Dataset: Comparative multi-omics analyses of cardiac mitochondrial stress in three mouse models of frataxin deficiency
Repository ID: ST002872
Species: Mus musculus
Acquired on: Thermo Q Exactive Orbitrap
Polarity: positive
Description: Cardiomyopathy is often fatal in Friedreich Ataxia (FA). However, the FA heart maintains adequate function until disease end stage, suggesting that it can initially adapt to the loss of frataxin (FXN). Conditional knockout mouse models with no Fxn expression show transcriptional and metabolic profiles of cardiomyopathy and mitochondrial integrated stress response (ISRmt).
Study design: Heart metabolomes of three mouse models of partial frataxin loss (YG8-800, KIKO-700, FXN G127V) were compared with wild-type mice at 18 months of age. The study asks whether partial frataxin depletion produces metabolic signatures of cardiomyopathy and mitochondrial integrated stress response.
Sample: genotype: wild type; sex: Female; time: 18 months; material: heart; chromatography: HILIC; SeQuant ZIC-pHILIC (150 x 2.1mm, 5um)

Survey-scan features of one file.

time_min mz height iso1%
2.07 466.175 1.2e5 -
2.07 912.537 8.8e4 53
2.07 622.401 8.7e4 -
2.07 352.269 7.0e4 -
2.07 288.253 5.2e4 -
2.07 316.212 5.0e4 -
2.07 72.265 4.9e4 -
2.09 824.485 3.6e5 48
2.09 490.322 2.3e5 27
2.09 868.511 1.9e5 50
2.09 416.249 1.8e5 -
2.09 400.290 1.7e5 -
2.09 249.133 1.5e5 -
2.09 414.306 1.5e5 -
2.09 294.227 1.4e5 -
2.09 578.375 1.3e5 -
2.09 266.160 1.2e5 -
2.09 347.183 1.2e5 -
2.09 390.733 1.1e5 -
2.09 271.152 9.8e4 -
2.09 430.301 9.6e4 -
2.09 444.318 8.7e4 -
2.09 239.128 8.0e4 -
2.09 294.191 7.6e4 -
2.09 384.262 6.6e4 -
2.09 250.201 6.5e4 -
2.09 666.427 6.2e4 -
2.09 296.207 6.2e4 -
2.09 313.199 5.6e4 -
2.09 340.233 4.8e4 -
2.09 81.824 4.5e4 -
2.09 828.515 4.4e4 -
2.11 249.170 3.2e5 -
2.11 379.249 2.8e5 38
2.11 377.735 2.5e5 -
2.11 446.296 2.2e5 -
2.11 266.196 2.2e5 -
2.11 233.175 2.1e5 -
2.11 468.317 1.1e5 -
2.11 356.264 1.1e5 -
2.11 445.289 9.3e4 -
2.11 312.238 9.2e4 -
2.11 526.359 6.9e4 -
2.11 231.159 6.8e4 -
2.11 225.196 4.5e4 -
2.11 396.104 4.2e4 -
2.11 357.737 3.7e4 -
2.13 696.438 4.6e5 37
2.13 740.464 2.3e5 37
2.13 386.275 1.5e5 -
2.13 235.154 1.4e5 -
2.13 629.887 1.2e5 -
2.13 217.107 1.1e5 -
2.13 207.159 1.1e5 -
2.13 295.211 1.1e5 -
2.13 252.181 1.0e5 -
2.13 72.040 7.9e4 -
2.13 785.414 5.0e4 -
2.13 242.175 4.6e4 -
2.15 372.223 3.2e5 -
2.15 175.133 1.9e5 -
2.15 117.091 1.4e5 -
2.15 697.361 1.2e5 -
2.15 202.144 9.4e4 -
2.15 741.388 8.7e4 -
2.15 356.228 7.3e4 -
2.15 228.196 7.2e4 -
2.15 234.134 6.2e4 -
2.15 657.366 5.1e4 -
2.15 826.491 4.9e4 -
2.15 168.077 4.3e4 -
2.17 328.196 3.2e5 -
2.17 368.720 8.3e4 -
2.17 541.835 7.9e4 -
2.17 669.309 7.5e4 -
2.17 221.138 4.6e4 -
2.19 284.170 3.0e5 -
2.19 609.309 2.6e5 -
2.19 402.270 2.0e5 21
2.19 653.335 1.8e5 -
2.19 342.249 1.5e5 -
2.19 355.220 1.2e5 -
2.19 267.144 1.1e5 -
2.19 289.141 1.1e5 -
2.19 613.340 1.0e5 -
2.19 312.202 9.5e4 -
2.19 585.288 9.4e4 -
2.19 76.933 8.0e4 -
2.19 713.335 7.4e4 -
2.19 347.204 6.9e4 -
2.19 633.388 5.9e4 -
2.19 764.463 5.5e4 -
2.21 474.292 4.3e5 39
2.21 191.128 3.1e5 -
2.21 208.154 1.9e5 -
2.21 548.364 1.3e5 -
2.21 176.092 1.2e5 -
2.21 676.412 1.2e5 -
2.21 72.041 1.1e5 -
2.21 338.199 1.1e5 -
2.21 569.315 1.0e5 -
2.21 288.180 9.6e4 -
2.21 325.222 9.2e4 -
2.21 281.196 8.0e4 -
2.21 430.265 7.7e4 -
2.21 290.196 7.4e4 -
2.21 592.390 7.3e4 -
2.21 240.181 6.9e4 -
2.21 720.438 6.7e4 -
2.21 298.222 6.3e4 -
2.21 246.170 6.0e4 -
2.21 636.417 5.6e4 -
2.21 115.075 5.0e4 -
2.23 223.118 2.2e5 -
2.23 240.144 2.1e5 -
2.23 452.278 2.0e5 39
2.23 335.217 1.2e5 -
2.23 357.236 1.1e5 -
2.23 268.176 8.2e4 -
2.23 306.191 7.6e4 -
2.23 228.159 6.5e4 -
2.23 357.200 6.5e4 -
2.23 930.548 6.3e4 -
2.23 232.191 6.1e4 -
2.23 229.191 4.9e4 -
2.23 394.207 4.7e4 -
2.23 304.212 3.5e4 -
2.26 525.288 1.9e5 27
2.26 232.118 1.4e5 -
2.26 237.170 1.4e5 -
2.26 541.262 1.1e5 -
2.26 625.284 8.8e4 -
2.26 162.076 6.1e4 -
2.28 481.262 2.5e5 21
2.28 565.283 2.4e5 33
2.28 358.243 2.3e5 24
2.28 497.236 1.8e5 -
2.28 504.338 1.8e5 -
2.28 588.359 1.7e5 31
2.28 632.385 1.5e5 -
2.28 410.275 1.3e5 -
2.28 267.180 7.6e4 -
2.28 258.170 7.4e4 -
2.28 581.257 7.3e4 -
2.28 610.313 6.3e4 -
2.28 499.274 6.0e4 -
2.28 279.126 6.0e4 -
2.28 842.496 4.8e4 -
2.28 974.573 4.0e4 -
2.28 182.081 3.6e4 -
2.30 460.311 3.5e5 17
2.30 521.257 3.3e5 20
2.30 544.333 2.3e5 28
2.30 453.210 2.1e5 20
2.30 196.118 1.4e5 -
2.30 218.139 1.1e5 -
2.30 415.254 9.9e4 -
2.30 455.248 9.3e4 -
2.30 158.118 8.0e4 -
2.30 190.123 7.1e4 -
2.30 313.181 6.7e4 -
2.30 537.231 6.4e4 -
2.30 272.186 6.3e4 -
2.30 192.138 5.2e4 -
2.30 134.071 4.5e4 -
2.30 459.280 4.3e4 -
2.32 437.236 3.7e5 21
2.32 179.091 1.5e5 -
2.34 371.227 3.5e5 17
2.34 238.201 3.1e5 -
2.34 314.217 1.7e5 -
2.34 246.152 7.0e4 -
2.34 297.191 6.1e4 -
2.34 754.443 4.3e4 -
2.34 208.133 3.8e4 -
2.36 393.209 4.7e5 16
2.36 500.307 2.6e5 24
2.36 477.231 2.3e5 20
2.36 409.183 2.0e5 22
2.36 176.107 2.0e5 -
2.36 411.222 1.6e5 -
2.36 223.154 1.2e5 -
2.36 230.248 1.1e5 -
2.36 135.102 1.1e5 -
2.36 496.339 7.1e4 -
2.36 290.142 6.3e4 -
2.36 798.469 4.9e4 -
2.36 108.068 4.5e4 -
2.36 122.060 3.4e4 -
2.38 365.157 2.2e5 -
2.38 433.204 1.6e5 -
2.38 352.233 1.2e5 -
2.38 214.144 5.7e4 -
2.38 172.133 4.8e4 -
2.38 710.417 3.6e4 -
2.38 276.181 3.6e4 -
2.40 456.280 2.6e5 22
2.40 174.076 3.8e4 -
2.40 629.887 3.8e4 -
2.40 89.060 3.5e4 -
2.43 100.112 1.7e5 -
2.43 178.123 1.1e5 -
2.43 270.191 1.0e5 -
2.43 253.164 9.8e4 -
2.43 204.159 7.3e4 -
2.43 506.317 6.9e4 -
2.43 374.118 3.5e4 -
2.45 384.223 4.4e5 16
2.45 344.038 9.2e4 -
2.45 368.280 7.3e4 -
2.45 370.295 6.2e4 -
2.45 199.045 4.3e4 -
2.45 262.111 3.4e4 -
2.47 187.144 2.6e5 -
2.47 367.196 2.3e5 16
2.47 462.291 1.2e5 -
2.47 148.993 1.1e5 -
2.47 202.144 4.3e4 -
2.47 366.021 4.3e4 -
2.47 622.364 4.3e4 -
2.47 215.158 4.1e4 -
2.47 666.391 3.7e4 -
2.47 244.154 3.7e4 -
2.49 412.254 2.3e5 17
2.49 209.138 2.1e5 -
2.49 321.131 1.5e5 -
2.49 199.144 1.4e5 -
2.49 389.178 1.2e5 -
2.49 232.154 9.9e4 -
2.49 179.128 8.1e4 -
2.49 200.128 6.8e4 -
2.49 199.108 4.3e4 -
2.49 244.191 3.8e4 -
2.49 354.229 3.6e4 -
2.49 196.154 3.5e4 -
2.49 226.165 3.5e4 -
2.49 425.249 3.4e4 -
2.49 201.109 3.4e4 -
2.51 162.091 2.8e5 -
2.51 231.120 4.9e4 -
2.51 338.217 4.6e4 -
2.51 140.071 3.9e4 -
2.51 196.097 3.6e4 -
2.53 254.196 6.5e4 -
2.55 323.170 1.7e5 -
2.55 144.066 1.4e5 -
2.55 423.220 6.9e4 -
2.55 188.128 3.8e4 -
2.55 148.075 3.6e4 -
2.58 418.264 2.4e5 16
2.58 186.113 1.8e5 -
2.58 344.279 1.6e5 20
2.58 340.196 1.1e5 -
2.58 190.144 9.3e4 -
2.58 297.202 6.2e4 -
2.58 177.112 6.1e4 -
2.58 381.223 5.1e4 -
2.58 281.971 3.9e4 -
2.60 129.102 2.7e5 -
2.60 173.129 2.5e5 -
2.60 268.998 2.1e5 -
2.60 277.105 1.7e5 -
2.60 368.228 1.4e5 -
2.60 164.107 1.4e5 -
2.60 260.095 8.1e4 -
2.60 234.170 7.2e4 -
2.60 345.152 5.8e4 -
2.60 152.107 4.7e4 -
2.60 238.165 4.4e4 -
2.60 271.151 4.4e4 -
2.60 250.111 4.2e4 -
2.60 146.096 4.2e4 -
2.60 393.297 4.1e4 -
2.60 114.070 4.1e4 -
2.60 225.196 3.8e4 -
2.60 272.131 3.3e4 -
2.60 191.082 3.2e4 -
2.62 160.097 3.3e5 -
2.62 374.238 2.8e5 18
2.62 174.149 2.0e5 -
2.62 342.264 2.0e5 21
2.62 379.194 1.3e5 -
2.62 357.212 8.5e4 -
2.62 402.270 5.2e4 -
2.62 264.144 4.1e4 -
2.62 389.250 3.9e4 -
2.62 534.312 3.6e4 -
2.64 294.191 2.6e5 12
2.64 170.096 5.1e4 -
2.64 230.102 4.2e4 -
2.64 198.168 3.4e4 -
2.68 180.102 1.0e5 -
2.68 340.248 9.5e4 -
2.68 234.206 7.6e4 -
2.68 230.085 6.8e4 -
2.68 185.092 5.4e4 -
2.68 157.084 3.8e4 -
2.70 218.211 3.3e5 14
2.70 233.079 8.4e4 -
2.70 140.071 4.6e4 -
2.70 152.057 3.7e4 -
2.73 335.167 2.2e5 17
2.73 279.144 6.3e4 -
2.75 124.076 1.8e5 -
2.75 330.212 1.7e5 -
2.75 313.185 1.7e5 -
2.75 174.113 8.4e4 -
2.75 133.086 5.7e4 -
2.75 253.175 4.6e4 -
2.75 242.085 3.7e4 -
2.75 360.223 3.3e4 -
2.77 206.102 2.2e5 -
2.77 358.243 7.3e4 -
2.77 324.202 4.8e4 -
2.79 107.967 1.7e5 -
2.79 204.106 7.6e4 -
2.79 500.307 7.0e4 -
2.79 216.048 3.8e4 -
2.79 505.262 3.6e4 -
2.81 138.091 3.5e5 8
2.81 172.097 2.7e5 11
2.81 216.123 1.5e5 -
2.81 208.101 6.0e4 -
2.81 255.119 5.3e4 -
2.81 210.062 3.9e4 -
2.81 164.020 3.4e4 -
2.81 104.016 3.3e4 -
2.83 232.044 1.6e5 -
2.83 244.035 6.1e4 -
2.83 254.115 5.2e4 -
2.83 203.008 4.7e4 -
2.83 107.070 3.5e4 -
2.86 314.232 2.0e5 21
2.86 386.290 7.6e4 24
2.86 182.093 4.8e4 -
2.86 216.159 4.0e4 -
2.86 262.111 3.9e4 -
2.88 176.128 4.3e5 9
2.88 384.274 6.3e4 -
2.88 171.076 6.2e4 -
2.88 206.139 5.3e4 -
2.88 451.215 3.4e4 -
2.90 291.141 3.1e5 12
2.90 238.111 2.5e5 -
2.90 211.111 9.9e4 -
2.92 269.159 2.0e5 -
2.92 286.186 1.2e5 -
2.92 384.223 8.5e4 -
2.92 132.011 7.2e4 -
2.92 456.280 6.3e4 -
2.92 227.175 5.7e4 -
2.92 316.197 4.9e4 -
2.92 359.135 3.9e4 -
2.92 240.106 3.7e4 -
2.92 569.333 3.7e4 -
2.92 140.070 3.6e4 -
2.92 170.081 3.5e4 -
2.94 218.102 4.7e5 9
2.94 200.092 1.6e5 -
2.94 314.218 1.2e5 -
2.94 302.232 9.7e4 -
2.94 263.124 5.6e4 -
2.94 312.217 5.1e4 -
2.94 461.236 5.0e4 -
2.94 280.175 4.2e4 -
2.96 130.086 2.4e5 -
2.96 143.082 1.5e5 -
2.96 83.062 9.2e4 -
2.96 503.294 6.7e4 -
2.96 210.113 6.2e4 -
2.96 310.186 4.5e4 -
2.96 547.320 4.5e4 -
2.96 298.186 3.9e4 -
2.96 591.346 3.8e4 -
2.96 145.097 3.8e4 -
2.99 244.191 4.8e5 -
2.99 358.259 4.3e5 20
2.99 360.274 3.5e5 18
2.99 226.180 3.4e5 -
2.99 196.154 3.4e5 -
2.99 192.087 2.7e5 -
2.99 190.180 2.2e5 -
2.99 160.097 1.7e5 -
2.99 266.173 1.4e5 -
2.99 196.097 1.3e5 -
2.99 300.201 1.3e5 -
2.99 356.243 1.2e5 -
2.99 204.123 1.1e5 -
2.99 332.071 1.1e5 -
2.99 291.155 8.7e4 -
2.99 298.201 7.2e4 -
2.99 578.338 7.1e4 -
2.99 111.092 6.6e4 -
2.99 300.217 6.5e4 -
2.99 289.248 6.2e4 -
2.99 525.307 6.1e4 -
2.99 252.159 6.0e4 -
2.99 302.244 5.9e4 -
2.99 407.189 5.4e4 -
2.99 662.359 5.3e4 -
